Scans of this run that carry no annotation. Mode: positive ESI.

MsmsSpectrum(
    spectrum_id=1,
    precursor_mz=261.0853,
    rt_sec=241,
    mz=np.array([259.1301,258.2538,243.1755,241.1102,239.1244,225.0595,223.0749,219.0932,203.0736,200.0339,179.1070,177.9902,171.0272,169.0189,149.1020,135.0067]),
    intensity=np.array([80,67,67,98,100,36,93,96,80,62,73,100,69,82,69,82])
)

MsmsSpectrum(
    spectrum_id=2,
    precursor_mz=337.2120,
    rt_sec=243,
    mz=np.array([335.2286,335.1833,335.1448,335.0173,323.8500,302.1698,277.1046,225.0595,209.1183,208.0836,202.1361,126.0507,97.1037]),
    intensity=np.array([22,100,46,60,43,76,64,69,46,31,48,75,78])
)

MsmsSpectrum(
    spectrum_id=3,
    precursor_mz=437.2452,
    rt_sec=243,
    mz=np.array([437.2471,435.4574,435.3370,435.2641,435.2334,417.2803,403.2902,401.1152,393.0892,381.2568,376.9696,356.9792,338.6768,307.1889,270.1363,268.0928,254.9577,251.8660,246.8322,246.0949,235.0340,220.9498,219.1374,113.8757,106.0397]),
    intensity=np.array([100,20,27,96,88,27,31,33,24,34,29,31,16,34,33,31,35,34,35,28,23,46,36,5,34])
)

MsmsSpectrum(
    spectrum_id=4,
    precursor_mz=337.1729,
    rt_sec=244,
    mz=np.array([335.1822,316.9612,309.1066,291.1612,277.2139,247.1136,233.0855,229.8673,228.2500,227.0250,207.1403,196.1103,161.1927,161.0058,115.0381,107.8464]),
    intensity=np.array([71,10,73,47,75,58,68,10,44,68,56,83,29,59,46,100])
)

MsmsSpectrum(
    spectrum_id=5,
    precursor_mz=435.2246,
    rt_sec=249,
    mz=np.array([433.2870,433.2547,433.2216,432.1704,419.2825,419.2254,413.2251,412.2952,401.2088,378.3945,376.9945,375.1769,372.1880,371.1445,359.1253,347.2149,335.2284,319.1565,318.0213,313.9217,292.1195,272.9530,265.0970,254.0814,251.1329,235.1284,233.1736,231.1270,227.1449,189.1096,187.0520,181.0482,152.0798,151.0741,137.1398,79.9073]),
    intensity=np.array([43,100,82,39,54,46,44,39,38,31,48,37,31,47,31,46,36,43,32,31,31,36,33,53,35,36,46,30,33,45,38,87,48,45,31,38])
)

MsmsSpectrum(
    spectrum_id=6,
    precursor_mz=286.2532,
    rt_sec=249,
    mz=np.array([284.6917,284.1480,284.1145,271.1969,271.1478,270.2114,268.0894,266.0472,255.1197,248.2503,247.9933,247.0666,245.1280,240.1161,234.7899,229.2130,227.0070,226.1114,225.1131,222.0840,213.1633,206.1190,194.0036,189.1206,183.9839,179.0190,98.0964,82.0416]),
    intensity=np.array([57,75,48,64,79,87,71,31,61,39,48,51,77,57,61,89,43,71,67,92,31,69,52,59,100,77,66,85])
)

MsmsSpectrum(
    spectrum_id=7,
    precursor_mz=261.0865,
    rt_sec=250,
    mz=np.array([259.1464,259.1016,234.0737,221.0176,220.0778,214.0852,205.1630,192.9959,188.0738,167.0016,132.0107,123.0857]),
    intensity=np.array([91,71,100,59,93,83,57,72,76,74,67,69])
)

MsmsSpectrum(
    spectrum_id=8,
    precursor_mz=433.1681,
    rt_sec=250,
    mz=np.array([431.2358,423.7640,418.2234,414.2312,413.2155,401.0828,397.3097,397.2344,395.3804,387.1382,385.1479,371.9843,370.9603,360.2535,349.0488,349.0005,339.2552,335.1881,335.1626,325.0899,319.1612,301.1568,284.8829,262.8531,248.1373,245.1403,244.1257,243.1179,231.0815,228.1293,227.1279,209.0778,205.9932,205.1544,171.0972,163.0726]),
    intensity=np.array([61,28,18,62,62,20,27,29,33,32,25,33,28,36,46,27,20,18,27,22,22,39,33,38,23,31,21,33,35,61,100,25,31,36,28,33])
)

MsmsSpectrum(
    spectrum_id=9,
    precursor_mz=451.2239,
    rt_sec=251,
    mz=np.array([451.2221,449.2825,449.2520,449.1626,435.2659,434.2517,433.2008,421.0525,413.2491,408.0552,407.1713,393.2229,391.0674,387.1969,386.2108,384.9214,383.3535,364.0783,349.1641,307.1293,306.1710,305.1655,304.6756,278.9990,266.1346,250.8152,245.1528,236.1210,227.1298,214.8545,212.9366,211.0996,207.0943,193.0871,181.0481,125.0383]),
    intensity=np.array([46,59,100,26,22,59,28,25,28,31,32,34,22,27,51,34,25,41,35,31,32,21,44,51,24,21,31,52,38,20,31,30,43,27,33,37])
)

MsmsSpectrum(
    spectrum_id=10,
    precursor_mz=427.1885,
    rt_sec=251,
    mz=np.array([425.2773,425.2485,425.2034,423.1992,408.4053,408.2203,395.2383,393.2232,391.2487,377.1646,377.1259,371.1982,357.7953,341.2009,339.0210,327.0808,296.0918,275.1337,271.7084,240.2055,237.1344,227.1270,213.0617,209.0348,163.0422,151.0375,147.0438,143.0369,117.0939,85.9236]),
    intensity=np.array([64,28,53,31,80,33,64,86,61,20,78,55,69,53,70,47,56,52,59,61,100,47,39,77,67,84,78,48,94,41])
)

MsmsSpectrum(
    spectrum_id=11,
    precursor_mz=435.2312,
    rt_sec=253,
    mz=np.array([433.2503,433.2016,419.3114,417.2684,390.7022,389.1972,387.2094,386.1098,382.1162,378.1975,377.1958,361.1573,343.0747,342.2238,335.1923,322.0229,320.1473,319.7486,319.1424,293.2091,293.1342,236.0266,226.0817,211.0248,199.0950,182.0780,180.0911,167.0662,149.0219,132.1046,127.1142]),
    intensity=np.array([93,36,63,80,86,71,43,93,98,61,73,27,32,54,100,75,70,11,77,63,84,79,61,79,71,32,45,66,52,57,80])
)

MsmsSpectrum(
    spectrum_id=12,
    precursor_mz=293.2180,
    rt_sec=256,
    mz=np.array([291.7048,291.2360,291.1953,291.1477,283.0791,274.2236,273.2030,251.9544,250.1226,241.1688,240.9526,210.7560,209.0953,204.0389,201.0201,197.1120,178.0805,171.1026,162.8950,161.1422,160.1358,158.1227,152.9707,145.1725,143.1322,142.1270,140.1082,134.9974,124.1167,118.0865,102.0917,98.0964,94.0785]),
    intensity=np.array([23,20,19,17,17,17,16,13,17,20,21,24,20,23,32,16,34,30,16,19,100,28,29,12,26,25,26,22,22,25,23,27,25])
)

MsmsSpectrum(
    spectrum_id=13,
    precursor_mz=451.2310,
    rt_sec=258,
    mz=np.array([451.2344,449.2888,449.2463,422.2710,415.2506,413.2620,413.2256,412.2361,411.0118,405.0107,389.3464,389.3033,388.1576,385.1056,351.2203,341.2343,329.0636,325.8983,295.1581,295.1273,287.1248,277.1942,263.1279,249.1576,247.9121,236.2285,227.0612,207.0632,199.0923,197.1121,178.8382,173.0788,168.0992,145.0648,128.9402,121.1640]),
    intensity=np.array([100,79,94,48,49,42,39,52,45,36,48,54,35,47,38,51,47,55,38,44,39,51,40,52,75,34,45,46,62,42,49,47,42,38,40,65])
)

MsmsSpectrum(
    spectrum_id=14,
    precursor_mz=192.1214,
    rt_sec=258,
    mz=np.array([190.1279,182.0163,179.0298,177.0041,174.9951,167.9857,154.9708,149.9709,149.0146,146.9763,138.1017,122.1054,119.0527,102.0194,91.9885]),
    intensity=np.array([43,39,22,49,76,44,31,88,31,44,34,37,100,51,34])
)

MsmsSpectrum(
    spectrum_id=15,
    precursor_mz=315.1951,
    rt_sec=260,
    mz=np.array([313.2067,312.9461,265.0552,256.1125,254.0912,248.7682,232.8883,220.1461,208.0120,199.1709,178.0328,149.0608,135.0784,130.0928]),
    intensity=np.array([60,53,98,62,21,67,71,91,57,31,57,53,53,100])
)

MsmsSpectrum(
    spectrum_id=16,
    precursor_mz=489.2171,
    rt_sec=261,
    mz=np.array([487.1704,473.2340,472.8445,472.2722,471.2597,453.2509,433.2927,431.0092,427.1592,419.1036,416.1350,415.1613,413.2215,354.9932,351.2352,351.1419,323.1308,319.2293,317.2024,303.8916,302.1700,301.1746,290.1844,289.9946,279.1191,269.0517,267.0286,250.0755,240.1441,230.1541,228.1315,227.1204,227.0282,225.0895,211.0393,107.0895]),
    intensity=np.array([29,25,29,37,100,33,36,35,31,35,32,29,34,33,29,44,31,38,25,37,45,29,30,24,34,26,41,31,34,40,39,72,30,31,32,45])
)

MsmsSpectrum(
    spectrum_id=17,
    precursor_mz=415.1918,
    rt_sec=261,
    mz=np.array([413.3407,413.2542,413.1625,397.2909,397.2155,396.2325,395.2112,389.1739,381.0980,378.3951,378.1513,357.9729,354.8997,353.2597,325.9200,325.3455,295.1890,287.8334,285.1087,284.2492,280.0077,227.1276,207.2294,197.0508,195.0642,173.1418,171.9029,157.1037,149.0974,136.0307,112.0992,104.8914,76.0820]),
    intensity=np.array([58,61,65,64,62,41,38,35,100,42,26,33,9,59,28,17,45,42,17,30,14,58,25,49,58,57,70,61,43,68,78,46,74])
)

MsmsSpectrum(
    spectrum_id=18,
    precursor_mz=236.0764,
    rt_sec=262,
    mz=np.array([221.0418,219.0611,201.1389,195.0114,191.1129,156.9615,153.0546,146.9596,105.0749]),
    intensity=np.array([48,31,81,69,58,62,69,61,100])
)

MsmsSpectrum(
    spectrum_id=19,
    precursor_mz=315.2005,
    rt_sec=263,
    mz=np.array([313.2281,295.1891,291.0157,277.2110,276.1518,272.1979,257.1871,256.0491,255.1043,251.1942,251.1059,236.1033,207.1378,199.9554,189.1346,149.0585,131.0001,117.9073]),
    intensity=np.array([50,55,47,67,69,45,62,53,45,86,81,100,60,93,88,62,69,74])
)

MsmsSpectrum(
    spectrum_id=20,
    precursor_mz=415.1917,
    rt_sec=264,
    mz=np.array([413.3148,413.2629,413.2116,402.0967,399.2328,398.2116,397.2274,382.1436,381.2339,371.2525,367.8555,345.1236,321.0596,319.2189,308.9566,279.9743,263.1732,237.1041,229.1471,228.1361,227.2413,227.1310,205.1264,189.1099,187.8560,187.1503,167.0715,161.9568,157.1012,127.1120,125.0965]),
    intensity=np.array([29,44,52,10,37,59,51,83,92,48,38,73,52,46,56,63,100,38,83,70,29,68,51,57,70,59,65,37,86,57,67])
)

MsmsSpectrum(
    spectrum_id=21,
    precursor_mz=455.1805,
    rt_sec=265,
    mz=np.array([453.1823,452.2680,449.4675,437.2580,435.9441,435.2214,413.1410,403.6665,403.2388,397.2077,392.0332,366.0183,361.4414,335.9254,335.1161,334.9923,334.3261,333.9587,327.8917,321.1061,302.0077,297.1205,293.1619,283.1532,280.9875,252.8843,246.1452,238.9739,233.1892,225.0897,223.1384,218.9551,207.1063,206.0880,150.0538,141.0735]),
    intensity=np.array([66,100,98,68,80,60,63,80,65,69,62,91,78,58,62,62,62,60,65,77,86,78,66,72,75,75,65,68,66,72,68,62,58,55,86,91])
)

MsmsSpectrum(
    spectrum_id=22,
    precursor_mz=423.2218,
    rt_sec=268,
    mz=np.array([421.2507,421.2118,420.2414,410.1250,409.9074,405.2272,403.2108,400.2673,399.1494,385.2269,384.1965,361.1123,354.0044,345.2901,336.2281,321.9303,321.1667,320.9492,315.1045,311.1291,307.1440,303.1188,288.3097,265.1656,250.0883,248.9505,241.1722,239.0939,196.1161,173.9019]),
    intensity=np.array([88,63,61,66,31,19,68,53,68,53,68,56,100,49,59,64,49,49,64,42,88,61,100,95,66,66,80,56,66,81])
)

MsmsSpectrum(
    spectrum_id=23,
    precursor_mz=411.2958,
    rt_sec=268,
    mz=np.array([409.2511,409.2077,409.1932,408.1849,406.9154,378.2055,375.2161,373.1952,370.1989,368.1839,357.6756,351.1534,350.1994,349.9351,323.9901,315.3377,309.2820,289.1550,278.1428,267.1556,265.0651,262.9860,243.1013,215.1323,215.1002,211.9568,203.1788,190.9149,181.1717,153.0916,144.9882,139.0810,115.0852,107.9644]),
    intensity=np.array([49,61,95,64,23,72,54,56,44,46,10,57,49,44,59,75,59,77,95,74,85,72,72,46,87,10,49,100,67,54,90,64,72,51])
)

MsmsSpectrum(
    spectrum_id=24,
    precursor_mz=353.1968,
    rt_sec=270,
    mz=np.array([351.2912,351.2115,321.6873,319.1476,318.7887,317.1387,292.9537,291.1853,289.1007,263.1860,251.0804,237.0305,205.1206,205.0380,187.0576,172.8773,170.8425,167.1049,166.0698,160.1461,127.0043,106.0439]),
    intensity=np.array([30,100,24,30,16,41,32,42,17,49,31,20,39,38,22,5,35,24,43,48,39,28])
)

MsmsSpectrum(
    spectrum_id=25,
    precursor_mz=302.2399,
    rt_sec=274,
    mz=np.array([285.2728,284.2590,281.0142,267.9987,267.2578,267.1979,266.2799,266.2487,266.1807,265.1720,264.2396,261.8964,258.9965,249.2247,248.2382,244.9883,238.7924,238.2177,237.2453,237.1807,236.2386,200.2058,190.1732,189.1291,183.1846,177.1313,175.1480,173.0213,172.0986,168.9823,153.0275,150.9717,137.8353,122.0374,118.0845,107.0751]),
    intensity=np.array([15,38,13,13,16,19,22,100,10,15,9,18,12,24,31,10,8,12,12,17,21,14,24,12,19,13,17,8,19,19,20,18,14,19,18,14])
)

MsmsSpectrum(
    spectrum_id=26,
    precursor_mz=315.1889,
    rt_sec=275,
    mz=np.array([313.2062,313.1611,296.1950,283.1498,282.7782,281.1176,279.1592,278.2437,277.2209,277.1778,237.0245,221.0477,149.0658,129.0962,129.0759,110.0732]),
    intensity=np.array([55,35,45,44,26,56,53,100,30,51,47,51,16,20,70,36])
)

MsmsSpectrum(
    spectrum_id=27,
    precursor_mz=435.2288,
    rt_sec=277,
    mz=np.array([433.3046,433.2555,417.2609,413.2456,394.1237,393.2551,387.1623,384.1025,381.2064,379.1345,377.1378,368.2866,354.2849,348.7706,348.2133,344.6614,333.1697,331.1605,325.2554,311.2220,311.1779,306.1401,304.0893,285.1891,283.2366,274.0589,265.8462,196.0491,191.1017,183.1186,182.9651,180.1071,133.0647,109.0671]),
    intensity=np.array([71,100,84,59,54,56,87,94,62,59,50,31,60,26,34,46,71,59,59,49,72,40,37,57,37,53,49,50,51,54,54,81,72,74])
)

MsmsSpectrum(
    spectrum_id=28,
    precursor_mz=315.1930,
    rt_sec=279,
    mz=np.array([313.0940,297.2265,278.2255,241.0979,239.0414,238.1991,233.1890,231.1423,226.0129,215.0678,209.1587,202.2550,192.9769,181.1608,173.0788,164.2030,154.9411,142.1341,107.0853]),
    intensity=np.array([59,83,78,96,68,74,100,91,89,68,93,94,68,59,76,72,63,94,76])
)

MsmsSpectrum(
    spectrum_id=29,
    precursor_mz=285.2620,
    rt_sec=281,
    mz=np.array([272.8019,249.9716,247.2422,241.2365,240.2338,237.9626,233.9766,223.1322,215.2079,205.1889,190.2169,187.1718,153.9790,153.1283,135.0021,125.1386,114.0138,103.1278,97.1037]),
    intensity=np.array([34,22,24,38,100,8,19,33,18,11,24,28,4,31,22,34,34,35,16])
)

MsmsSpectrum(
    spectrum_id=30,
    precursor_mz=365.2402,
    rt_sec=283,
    mz=np.array([363.2818,363.2515,363.2092,363.1794,346.2517,345.2637,345.1935,329.2222,320.1685,307.2761,305.1485,299.2368,291.1987,282.8214,268.9733,267.2626,262.2150,240.2426,221.1155,191.9967,189.1125,168.0751,117.1370,93.0718]),
    intensity=np.array([45,41,69,43,52,39,67,37,75,29,68,43,55,53,68,51,53,51,61,51,47,100,65,65])
)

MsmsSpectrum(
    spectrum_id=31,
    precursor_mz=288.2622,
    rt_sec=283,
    mz=np.array([286.2928,286.1678,273.2195,272.1909,271.2397,271.1894,268.2590,257.0751,252.1314,245.0565,242.2393,241.2390,225.1849,223.2124,206.1877,193.9954,185.1329,158.0077,152.0860,144.1028,134.8241,132.1160,125.0741,115.1320,107.0935,106.0869]),
    intensity=np.array([91,21,23,54,21,100,28,57,19,64,41,47,33,63,37,68,30,63,65,58,51,54,65,58,74,59])
)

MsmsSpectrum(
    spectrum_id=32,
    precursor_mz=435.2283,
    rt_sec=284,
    mz=np.array([433.3496,433.2715,433.2597,433.2293,422.0871,417.2605,416.2611,415.2711,406.9233,405.0229,403.1348,399.2327,397.2353,391.2415,390.9424,384.2979,374.2299,374.1221,369.6936,363.0623,359.1032,353.0016,344.1926,335.4148,335.1761,329.2045,319.9517,294.2154,288.2252,251.1531,233.1132,230.9943,221.0861,196.0994,192.1044]),
    intensity=np.array([100,71,57,65,96,49,49,80,73,80,75,96,71,75,96,45,59,88,31,94,84,59,100,33,75,37,61,82,75,63,51,73,76,75,63])
)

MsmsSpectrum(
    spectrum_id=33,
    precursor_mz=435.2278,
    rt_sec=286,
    mz=np.array([433.3719,433.2591,433.2021,433.1193,432.3162,419.2794,417.2811,398.2197,394.7843,377.9580,369.8660,361.0481,359.0507,353.0056,351.0007,349.0721,340.2282,338.2747,335.1782,297.1823,281.2679,251.1154,247.1610,246.0829,240.0149,230.1273,131.0844,126.0621,118.9402]),
    intensity=np.array([17,100,52,21,43,49,33,30,17,43,11,47,48,49,47,40,63,44,41,37,21,56,56,31,58,52,44,23,53])
)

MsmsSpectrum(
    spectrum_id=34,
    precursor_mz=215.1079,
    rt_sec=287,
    mz=np.array([213.1784,213.1378,193.0021,184.8437,181.0594,177.0494,162.0684,149.9857,135.0810,128.0629,111.1196,105.0588,104.9649,100.9891]),
    intensity=np.array([71,96,57,86,100,55,18,63,80,61,63,69,80,80])
)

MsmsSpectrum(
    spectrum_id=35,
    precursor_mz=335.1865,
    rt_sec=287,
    mz=np.array([333.2107,314.1552,298.2365,297.2991,279.9913,279.2226,271.9191,263.1702,262.9766,251.9897,236.9665,231.0096,227.0406,219.1143,176.1714,175.0639,165.0868,147.9794,128.0201]),
    intensity=np.array([100,60,34,47,65,35,43,57,45,73,40,18,32,66,16,53,56,61,55])
)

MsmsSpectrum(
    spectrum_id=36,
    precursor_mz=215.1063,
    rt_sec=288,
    mz=np.array([213.1406,198.9746,193.1099,193.0103,183.0947,174.9928,106.9455,105.0588]),
    intensity=np.array([37,55,65,40,61,54,7,100])
)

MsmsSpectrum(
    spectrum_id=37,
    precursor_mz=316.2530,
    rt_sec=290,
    mz=np.array([314.2156,298.8243,298.2742,296.2500,291.9841,291.1007,283.2571,281.2688,281.0977,280.2645,280.2085,279.1959,278.2657,273.1147,261.1821,257.9728,255.1679,253.7300,252.7831,251.2542,249.1076,221.0271,214.2198,201.0854,180.0833,167.9498,167.0716,158.1581,133.0832,111.9097,98.8806]),
    intensity=np.array([27,15,24,26,39,18,23,59,27,100,44,19,31,14,20,26,22,46,12,36,28,34,35,26,26,26,39,24,40,37,23])
)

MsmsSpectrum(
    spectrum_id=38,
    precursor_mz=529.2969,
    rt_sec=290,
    mz=np.array([527.3199,526.2740,519.2355,512.3931,511.2856,509.9995,505.3902,493.3523,493.3130,491.3658,481.9190,469.2604,461.9394,461.8839,460.9007,433.2560,419.0553,411.2786,404.2746,397.9458,375.2009,371.6631,370.8847,355.2187,285.1055,237.3004,234.1597,232.9554,227.1334,219.1407,193.8378,192.1625,109.1026]),
    intensity=np.array([50,69,48,17,62,88,90,90,60,54,90,54,19,48,100,31,60,44,50,62,92,62,77,63,71,29,81,87,79,62,12,63,94])
)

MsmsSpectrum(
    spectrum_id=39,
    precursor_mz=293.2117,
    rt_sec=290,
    mz=np.array([291.2195,287.1554,286.0471,282.9792,274.9231,273.2191,273.1509,244.9479,233.1561,213.0447,168.8717,162.1367,161.1405,160.1367,149.1023,142.1320,140.1085,99.0508,84.0089]),
    intensity=np.array([34,26,18,24,20,43,22,29,25,29,28,20,32,100,20,31,25,36,24])
)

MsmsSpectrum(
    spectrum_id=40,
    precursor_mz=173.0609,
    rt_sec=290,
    mz=np.array([171.1055,154.0361,152.0838,143.1872,132.0065,109.1109]),
    intensity=np.array([11,56,100,35,93,96])
)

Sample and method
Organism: Homo sapiens
Instrument: maXis
Study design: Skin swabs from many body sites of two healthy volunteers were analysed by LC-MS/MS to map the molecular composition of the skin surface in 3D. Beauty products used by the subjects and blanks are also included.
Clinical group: healthy
Material: skin swab
Method: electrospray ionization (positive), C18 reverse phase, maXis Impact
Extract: ethanol-water (1:1)
Title: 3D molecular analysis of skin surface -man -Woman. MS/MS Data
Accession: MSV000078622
